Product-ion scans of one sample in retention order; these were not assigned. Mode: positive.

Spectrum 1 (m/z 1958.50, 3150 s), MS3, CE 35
>30%: 1876.8137,1897.1648,1921.2515,1930.6362,1944.6746,1948.9905,1953.1560
5-30%: 1810.1433,1821.8206,1825.2996,1881.0320,1889.0530,1912.9409,1919.5388,1922.2202,1938.5925,1950.1716,1951.6667

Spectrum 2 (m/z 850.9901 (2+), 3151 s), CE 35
>30%: 735.8467,792.3791,1260.7139,1470.8945
5-30%: 441.3801,550.3201,633.0645,721.8633,731.0135,742.3793,803.2582,898.7545,959.6794,1094.7759,1151.7516
<5%: 437.1245,607.1606,1034.6438

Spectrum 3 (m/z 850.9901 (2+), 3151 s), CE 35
>30%: 735.8932,792.4060,1260.7104,1470.7761
5-30%: 441.2781,550.2687,607.2762,632.9587,730.9485,742.4308,793.1084,803.2885,898.6642,959.6357,1094.8700,1151.7615,1471.8998
<5%: 721.9690

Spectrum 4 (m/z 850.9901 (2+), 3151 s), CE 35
>30%: 736.0652,792.6512,1260.7377
5-30%: 441.3486,550.2521,633.0706,731.1164,742.4648,778.6182,803.3423,898.6713,959.6238,1151.8347,1261.8065,1470.8566,1471.8713
<5%: 607.3004,1094.7687

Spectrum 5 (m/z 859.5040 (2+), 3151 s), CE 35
>30%: 728.0696,842.3594,851.0672,1266.0499,1637.1853
5-30%: 742.5901,827.6030,1378.5547,1469.1030,1662.3464,1665.9210,1680.0421,1700.6683,1716.4387

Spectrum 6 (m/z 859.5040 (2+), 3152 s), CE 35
>30%: 279.0233,668.2190,800.7236,1345.0546,1381.7762
5-30%: 535.6368,615.9438,731.0654,832.9449,850.8226,861.1939,871.1293,1430.7129,1487.6752,1706.0706,1709.9752,1713.0726,1714.4813

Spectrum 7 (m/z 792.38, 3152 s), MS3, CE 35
>30%: 735.9128
5-30%: 323.9697,437.3005,550.2889,607.4230,640.5485,668.6844,672.5483,679.4689,721.8169,778.4192,781.5308
<5%: 309.9684,503.7268,522.5092,543.7693,667.9855,737.7205

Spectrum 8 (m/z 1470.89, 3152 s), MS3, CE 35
>30%: 1442.9437
<5%: 476.7529,931.5671,959.4937,1202.7986,1230.6616,1341.7543,1357.9303

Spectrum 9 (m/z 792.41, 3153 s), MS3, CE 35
>30%: 735.8905
5-30%: 324.1168,409.0784,436.9549,550.1941,625.4113,641.9902,672.5621,679.3613,721.8231,736.8651,778.3733,781.5330
<5%: 419.0555,512.1614,517.8051,607.2842,723.2542

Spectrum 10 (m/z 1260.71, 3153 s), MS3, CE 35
>30%: 1232.8418
5-30%: 1020.6003
<5%: 711.1200,959.7998,977.7932,992.9541,1112.6444,1113.8085,1216.6826

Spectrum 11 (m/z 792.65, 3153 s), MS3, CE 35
>30%: 735.9421
5-30%: 437.2068,550.3915,574.5649,607.4323,616.0781,625.4510,630.9856,672.5361,679.3676,721.8818,781.6608
<5%: 503.9132,512.4931,640.6864,668.5273,778.4647,779.1763

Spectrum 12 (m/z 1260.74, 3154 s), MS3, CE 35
>30%: 1232.6913
<5%: 959.6001,992.7064,1020.8087,1113.7673,1216.7345,1233.3621,1242.8195

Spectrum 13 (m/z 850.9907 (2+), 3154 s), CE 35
>30%: 735.8957,792.4012,1260.7225,1470.9060
5-30%: 441.4910,550.2590,607.2965,633.0241,721.8677,731.0137,742.4382,803.4003,898.6473,959.6848,1094.8473,1151.9414
<5%: 437.1475,679.4129

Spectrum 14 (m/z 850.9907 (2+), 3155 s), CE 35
>30%: 735.9066,792.3771,1260.7333,1470.8833
5-30%: 437.2849,441.3582,550.3342,607.3492,632.9383,731.0579,742.5014,793.0314,803.3172,898.6460,959.5837,1094.8182,1151.8088
<5%: 1261.8269

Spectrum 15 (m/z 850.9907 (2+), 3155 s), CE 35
>30%: 736.0607,792.5974,1260.7319
5-30%: 441.4068,550.2277,607.2772,633.1203,731.3419,742.4908,803.2874,898.6166,959.6103,1151.8303,1261.7606,1470.8414,1471.9542
<5%: 437.1464,1152.8267

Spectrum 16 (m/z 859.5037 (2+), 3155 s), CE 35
>30%: 728.1551,1668.6002,1674.8650,1688.9926
5-30%: 455.0840,466.7338,550.4534,574.3199,622.3370,731.1474,736.0313,760.6229,1111.6141,1151.8683,1152.9127,1587.6804,1710.3651,1714.3956

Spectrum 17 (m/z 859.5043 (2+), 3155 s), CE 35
>30%: 437.1772,524.3896,668.3114,1581.3575,1621.6056,1641.5740
5-30%: 803.3225,829.4352,1432.2716,1682.7146

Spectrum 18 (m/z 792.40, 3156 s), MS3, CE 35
>30%: 721.9449,735.9855
5-30%: 437.1724,484.3184,512.5043,550.3891,607.1829,625.3476,630.8680,668.6064,679.2645,726.8535,778.4534,781.3260
<5%: 518.0203,559.4593,615.7851,641.0519

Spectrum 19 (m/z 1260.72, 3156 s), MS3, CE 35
>30%: 1232.6931
<5%: 702.8696,711.4317,796.8594,959.6113,1020.7791,1112.5742,1113.6823,1216.7151

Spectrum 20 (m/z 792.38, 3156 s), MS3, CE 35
>30%: 735.9431
5-30%: 324.2529,437.0428,550.3276,574.4492,607.3780,630.9940,672.5695,679.3242,694.6141,721.8250,778.4425,781.5251
<5%: 517.7751,532.4058,640.6437,723.8715,753.7701

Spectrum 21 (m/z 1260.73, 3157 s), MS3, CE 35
>30%: 1232.8276
5-30%: 1020.7737
<5%: 824.7299,959.7655,977.4862,992.8967,1113.6511,1198.7649,1216.7458

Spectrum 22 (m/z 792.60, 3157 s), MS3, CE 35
>30%: 735.9026
5-30%: 437.3188,512.3993,550.3661,607.3257,625.4234,672.5771,679.5428,721.9792,736.6586,778.3406,781.5043
<5%: 419.1508,510.8563,517.9252,522.6894,532.3893,630.9882

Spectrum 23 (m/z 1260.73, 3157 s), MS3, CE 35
>30%: 1232.7517
5-30%: 1020.5901,1216.7051
<5%: 607.3446,959.7178,977.9276,992.7949,1016.4332,1061.6562,1080.5787,1113.8989

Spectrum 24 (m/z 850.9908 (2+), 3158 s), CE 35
>30%: 736.0742,792.5979,1260.7247
5-30%: 441.3700,550.2502,607.2595,632.9943,731.0395,742.4604,803.3466,898.6816,959.5754,1094.7302,1151.7626,1261.8013,1470.8860,1471.8901
<5%: 721.8492

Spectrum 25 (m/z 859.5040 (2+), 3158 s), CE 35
>30%: 745.0100,793.2036,828.0782,851.3830,1054.4407
5-30%: 622.7681,790.3200,814.6520,821.4901,850.6177,899.7817,1047.8918,1537.0624,1630.8583,1638.8168

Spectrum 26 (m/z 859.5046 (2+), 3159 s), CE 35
>30%: 663.2231,742.7982,828.0878,832.6002,841.9897,947.9455,1261.7985,1350.3959,1658.6781,1711.5437
5-30%: 457.5974,619.3723,889.3464,1277.5865,1615.8533,1650.7191

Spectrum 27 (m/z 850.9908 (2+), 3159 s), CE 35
>30%: 736.3224,792.8898,1261.7909,1471.9211
5-30%: 441.3950,550.2411,633.3802,731.6437,793.5867,803.3113,899.6893,959.6077,960.6537,1151.9261,1152.8872,1260.8320,1471.0831,1472.9534

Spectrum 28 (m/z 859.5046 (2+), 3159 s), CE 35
>30%: 495.6525,680.8597,811.8110,842.4843,850.9439,977.1243,1153.8208,1716.8268
5-30%: 595.6816,616.3942,670.9515,774.7615,782.9873,1260.9808,1331.4155,1370.8622,1463.0897,1713.7096

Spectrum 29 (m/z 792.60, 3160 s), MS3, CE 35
>30%: 735.9205
5-30%: 324.2463,437.0211,512.1994,550.3665,574.2712,607.1747,625.4214,679.5482,721.9220,778.3637,781.6053
<5%: 517.9753,568.4729,597.3753,602.0485,668.3837,672.4362

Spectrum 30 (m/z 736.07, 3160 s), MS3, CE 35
>30%: 437.2283,518.0747,550.1768,607.3487,616.5179,640.4771,668.3130,679.5325,721.9119,722.8298
5-30%: 512.3004,526.9546,532.4194,589.1563,601.8686,630.9119,713.1336,723.6595

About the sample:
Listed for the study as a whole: food metagenome, blank sample
Acquired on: LTQ-FT (Thermo Fisher Scientific)
This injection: food: Lactic acid bacteria beverages; organism: food metagenome
Project: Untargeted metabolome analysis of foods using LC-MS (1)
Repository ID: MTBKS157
